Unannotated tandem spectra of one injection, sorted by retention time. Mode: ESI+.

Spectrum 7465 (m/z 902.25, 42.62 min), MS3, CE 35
strong (>30%): 879.749
medium (5-30%): 722.758 796.317 797.531 809.560 844.792 845.708 858.164 860.033 864.232 872.637 876.027 889.313 891.021

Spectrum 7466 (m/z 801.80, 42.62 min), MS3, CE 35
strong (>30%): 732.786 751.784 763.781
medium (5-30%): 299.076 367.356 394.962 412.291 461.323 709.888 722.833 733.460 783.009 785.850 791.692

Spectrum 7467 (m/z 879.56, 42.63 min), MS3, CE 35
strong (>30%): 455.145 557.411 722.426 723.054 740.046 791.976 805.209 826.935 834.575 844.789 863.655 865.860 866.630 868.826

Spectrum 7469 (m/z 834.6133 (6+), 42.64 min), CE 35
strong (>30%): 879.807 902.162 939.316
medium (5-30%): 801.917 876.305 879.133 916.464 961.962 1099.199 1947.639 1984.577
weak (<5%): 935.938

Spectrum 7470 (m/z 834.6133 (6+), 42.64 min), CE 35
strong (>30%): 879.544 902.151
medium (5-30%): 801.667 876.030 916.320 939.195 961.843 1099.128 1955.853 1996.398
weak (<5%): 880.307 1986.193 1999.124

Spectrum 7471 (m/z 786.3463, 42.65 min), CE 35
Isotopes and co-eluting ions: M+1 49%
strong (>30%): 582.258 768.360
medium (5-30%): 469.263 481.207 554.213 562.373 564.276 588.357 606.277 750.365 751.325

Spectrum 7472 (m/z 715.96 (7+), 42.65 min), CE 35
strong (>30%): 752.160 782.918 801.885 879.580 1990.725
medium (5-30%): 687.346 733.171 763.643 798.951 803.310 916.404 1940.465 1968.568 1999.989

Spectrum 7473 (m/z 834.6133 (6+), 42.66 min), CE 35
strong (>30%): 879.702 902.334
medium (5-30%): 801.620 802.411 916.365 939.356 961.957 1098.891 1099.616 1968.047 1974.622 1976.485 1983.062 1992.722

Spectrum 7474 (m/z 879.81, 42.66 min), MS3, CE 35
strong (>30%): 834.269 844.847 845.752
medium (5-30%): 563.784 679.302 722.821 740.292 771.857 796.583 808.418 816.102 829.193 865.640 869.201

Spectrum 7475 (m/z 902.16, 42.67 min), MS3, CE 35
strong (>30%): 876.094 879.412 880.151
medium (5-30%): 499.347 830.984 834.587 835.859 844.672 845.593 860.296 865.284 877.302 890.472 891.967

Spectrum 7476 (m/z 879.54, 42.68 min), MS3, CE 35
strong (>30%): 844.802 864.929 868.794
medium (5-30%): 354.316 480.247 548.918 722.584 796.130 829.108 836.396 845.684 859.831 864.221 865.833

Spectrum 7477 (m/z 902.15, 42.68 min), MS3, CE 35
strong (>30%): 844.712 879.497
medium (5-30%): 825.794 834.047 853.197 856.392 860.143 863.839 872.777 876.118 880.351 885.336 891.054 892.053

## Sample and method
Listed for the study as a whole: food metagenome, blank sample
Acquired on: LTQ-FT (Thermo Fisher Scientific)
This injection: organism: food metagenome; food: Tofu
Title: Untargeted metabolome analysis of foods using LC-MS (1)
